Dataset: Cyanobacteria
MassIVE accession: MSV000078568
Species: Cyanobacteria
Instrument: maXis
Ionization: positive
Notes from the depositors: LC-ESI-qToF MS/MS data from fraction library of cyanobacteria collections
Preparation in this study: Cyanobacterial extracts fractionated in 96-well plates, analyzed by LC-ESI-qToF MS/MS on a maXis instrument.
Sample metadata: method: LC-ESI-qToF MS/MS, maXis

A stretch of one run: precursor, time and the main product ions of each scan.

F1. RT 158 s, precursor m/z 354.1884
LARGE (>25%): [354.189]
SMALL (<25%): [282.132 / 352.172 / 337.879 / 109.099 / 207.140 / 302.101 / 220.074 / 275.123 / 280.079 / 314.054 / 106.075 / 285.047 / 325.039 / 279.121 / 335.146 / 185.117 / 273.065]

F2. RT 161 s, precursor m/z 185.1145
LARGE (>25%): [185.115]
SMALL (<25%): [166.032 / 138.037 / 183.102 / 134.981 / 141.958 / 167.107 / 164.030 / 154.053 / 114.952 / 163.969 / 123.013 / 125.967 / 179.104 / 72.996 / 127.055 / 119.956 / 176.054]

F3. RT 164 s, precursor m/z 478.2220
LARGE (>25%): [478.223]
SMALL (<25%): [476.204 / 416.245 / 279.117 / 187.102 / 476.258 / 457.157 / 253.101 / 440.183 / 296.090 / 378.168 / 267.091 / 185.114 / 214.089 / 366.029 / 296.123 / 340.151 / 372.207]

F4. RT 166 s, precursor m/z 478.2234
LARGE (>25%): [478.222 / 476.208]
SMALL (<25%): [446.194 / 93.068 / 449.221 / 205.118 / 372.219 / 278.082 / 416.245 / 285.144 / 282.133 / 155.003 / 378.678 / 220.071 / 406.186 / 432.123 / 174.087 / 341.048]

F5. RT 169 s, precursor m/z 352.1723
LARGE (>25%): [352.172]
SMALL (<25%): [300.112 / 272.101 / 350.180 / 184.044 / 289.073 / 332.162 / 227.120 / 237.040 / 145.080 / 223.075 / 119.087 / 222.062 / 130.026 / 173.135 / 296.150 / 320.121 / 338.148]

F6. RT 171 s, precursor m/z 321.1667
LARGE (>25%): [306.114 / 319.154 / 321.164 / 305.174 / 288.105 / 152.052 / 162.972 / 115.886 / 240.986 / 319.242 / 219.115 / 112.991 / 211.065 / 292.118 / 259.101 / 185.133 / 182.059 / 288.156]

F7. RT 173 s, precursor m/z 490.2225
LARGE (>25%): [490.222 / 488.299]
SMALL (<25%): [488.210 / 447.254 / 239.131 / 422.245 / 472.222 / 258.119 / 413.270 / 487.186 / 441.477 / 205.078 / 324.111 / 357.162 / 387.173 / 308.084 / 456.217 / 458.193]

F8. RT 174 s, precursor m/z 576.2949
LARGE (>25%): [576.295 / 478.220]
SMALL (<25%): [574.271 / 428.238 / 293.176 / 323.182 / 317.175 / 310.104 / 291.156 / 292.099 / 326.168 / 307.186 / 307.146 / 433.145 / 105.071 / 263.129 / 305.132 / 308.189]

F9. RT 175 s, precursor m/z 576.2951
LARGE (>25%): [576.297]
SMALL (<25%): [478.222 / 428.242 / 260.124 / 293.175 / 292.096 / 574.286 / 479.230 / 294.172 / 480.224 / 280.109 / 305.172 / 230.113 / 308.091 / 539.273 / 384.217 / 149.060 / 306.155]

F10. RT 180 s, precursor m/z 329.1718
LARGE (>25%): [329.173]
SMALL (<25%): [271.162 / 305.129 / 142.084 / 131.088 / 293.160 / 265.065 / 281.133 / 180.046 / 196.107 / 280.106 / 149.992 / 229.092 / 278.122 / 327.137 / 191.078 / 201.847 / 271.986]

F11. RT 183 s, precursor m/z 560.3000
LARGE (>25%): [560.302 / 414.257 / 412.246 / 558.288 / 462.227]
SMALL (<25%): [464.248 / 292.099 / 465.238 / 558.191 / 303.174 / 384.252 / 293.103 / 463.233 / 413.252 / 446.235 / 461.234 / 202.120 / 166.101]

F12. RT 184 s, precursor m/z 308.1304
LARGE (>25%): [308.134 / 152.052 / 290.119 / 288.106]
SMALL (<25%): [306.111 / 306.080 / 153.055 / 131.086 / 232.079 / 265.146 / 55.037 / 289.178 / 272.108 / 291.123 / 131.996 / 186.053 / 151.140 / 205.083]

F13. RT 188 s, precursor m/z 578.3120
LARGE (>25%): [578.310 / 576.319]
SMALL (<25%): [494.215 / 292.105 / 464.246 / 382.223 / 293.172 / 202.118 / 414.249 / 452.166 / 575.296 / 428.271 / 575.281 / 495.220 / 180.051 / 560.312 / 332.219 / 293.209]

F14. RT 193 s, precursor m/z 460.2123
LARGE (>25%): [460.212 / 458.195]
SMALL (<25%): [152.052 / 290.078 / 422.237 / 218.052 / 234.098 / 250.090 / 219.095 / 457.212 / 208.076 / 402.131 / 192.067 / 248.070 / 440.199 / 233.092 / 359.226 / 367.149]

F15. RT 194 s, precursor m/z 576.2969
LARGE (>25%): [574.315 / 494.218 / 576.293 / 426.258]
SMALL (<25%): [382.232 / 496.228 / 332.188 / 201.117 / 383.244 / 495.223 / 410.219 / 299.161 / 331.186 / 396.209 / 422.656 / 476.250 / 155.094 / 383.745]

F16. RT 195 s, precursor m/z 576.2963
LARGE (>25%): [574.315 / 576.298 / 494.214 / 426.264]
SMALL (<25%): [331.184 / 495.225 / 317.174 / 382.229 / 313.185 / 396.247 / 394.236 / 260.133 / 476.236 / 386.234 / 444.215 / 152.053 / 194.113 / 121.103]

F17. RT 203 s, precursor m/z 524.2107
LARGE (>25%): [524.208 / 408.222]
SMALL (<25%): [522.243 / 276.155 / 412.249 / 458.193 / 390.261 / 264.200 / 325.136 / 276.197 / 346.242 / 522.206 / 409.220 / 273.116 / 440.167 / 423.236 / 340.219 / 324.169]

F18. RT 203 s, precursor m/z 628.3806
LARGE (>25%): [628.379 / 556.322]
SMALL (<25%): [338.193 / 558.332 / 266.136 / 581.301 / 556.374 / 557.336 / 331.112 / 428.239 / 433.158 / 250.089 / 389.153 / 346.195 / 626.308 / 406.292 / 293.110 / 363.216]

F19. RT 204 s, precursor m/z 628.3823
LARGE (>25%): [628.381 / 556.326]
SMALL (<25%): [338.190 / 557.325 / 542.345 / 313.178 / 266.133 / 625.339 / 526.302 / 422.258 / 137.061 / 304.197 / 543.348 / 170.189 / 309.031 / 163.081 / 310.098 / 505.233]

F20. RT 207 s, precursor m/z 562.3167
LARGE (>25%): [480.237 / 562.315 / 481.240 / 478.220]
SMALL (<25%): [560.295 / 444.226 / 299.196 / 380.261 / 122.057 / 479.224 / 445.213 / 414.261 / 203.127 / 208.079 / 560.355 / 321.208 / 294.185 / 249.172]

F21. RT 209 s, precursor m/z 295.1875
LARGE (>25%): [295.186]
SMALL (<25%): [293.170 / 293.243 / 160.135 / 258.128 / 222.065 / 249.190 / 274.310 / 149.038 / 161.034 / 206.071 / 190.070 / 195.116 / 165.966 / 260.020 / 270.111 / 220.132 / 158.073]

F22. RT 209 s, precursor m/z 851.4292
LARGE (>25%): [444.216 / 430.200 / 445.218]
SMALL (<25%): [431.204 / 446.217 / 807.998 / 432.197 / 338.211 / 586.225 / 122.064 / 149.101 / 307.766 / 287.117 / 624.163 / 176.131 / 279.127 / 401.182 / 336.100]

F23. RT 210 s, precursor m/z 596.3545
LARGE (>25%): [596.352]
SMALL (<25%): [524.289 / 594.305 / 266.133 / 281.148 / 510.248 / 282.115 / 526.296 / 594.139 / 434.188 / 593.333 / 499.585 / 582.256 / 320.182 / 358.163 / 422.165 / 422.263 / 521.015]

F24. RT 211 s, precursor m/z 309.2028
LARGE (>25%): [309.203 / 307.189]
SMALL (<25%): [306.665 / 141.071 / 230.116 / 153.049 / 117.070 / 206.085 / 189.161 / 231.136 / 177.088 / 272.155 / 278.938 / 230.991 / 245.076 / 252.187 / 300.680 / 223.140]

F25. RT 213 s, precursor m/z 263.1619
LARGE (>25%): [263.161]
SMALL (<25%): [178.067 / 246.093 / 261.139 / 180.049 / 218.098 / 220.103 / 152.054 / 150.036 / 164.053 / 261.101 / 247.097 / 163.109 / 246.140 / 229.110 / 147.076 / 185.113 / 244.124]

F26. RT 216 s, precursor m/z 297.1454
LARGE (>25%): [297.144]
SMALL (<25%): [295.189 / 128.064 / 187.028 / 153.054 / 265.123 / 248.117 / 216.059 / 213.167 / 156.941 / 263.149 / 295.160 / 132.956 / 267.194 / 125.057 / 166.076 / 294.679 / 133.101]

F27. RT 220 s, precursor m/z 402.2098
LARGE (>25%): [388.192 / 152.053 / 372.203 / 208.077 / 356.164 / 288.109 / 232.081 / 374.174 / 370.217 / 388.236 / 246.101 / 354.181 / 228.081 / 402.211 / 193.117 / 370.179 / 386.219 / 368.170]

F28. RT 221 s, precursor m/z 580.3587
LARGE (>25%): [580.359 / 578.310 / 508.301 / 494.210]
SMALL (<25%): [404.277 / 333.209 / 260.124 / 496.215 / 495.219 / 510.305 / 509.304 / 552.222 / 201.087 / 439.209 / 191.103 / 500.309 / 191.083 / 357.681]

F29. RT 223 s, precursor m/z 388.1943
LARGE (>25%): [374.215 / 356.202 / 218.100 / 342.187]
SMALL (<25%): [178.071 / 208.073 / 152.049 / 372.194 / 216.083 / 164.050 / 153.060 / 166.067 / 177.062 / 315.145 / 191.074 / 160.013 / 211.107 / 143.088]

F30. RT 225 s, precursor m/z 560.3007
LARGE (>25%): [478.223 / 560.301 / 480.244 / 479.226 / 476.203 / 301.175]
SMALL (<25%): [315.193 / 558.282 / 414.261 / 396.250 / 388.282 / 203.122 / 450.175 / 508.342 / 264.175 / 317.204 / 412.239 / 297.180]
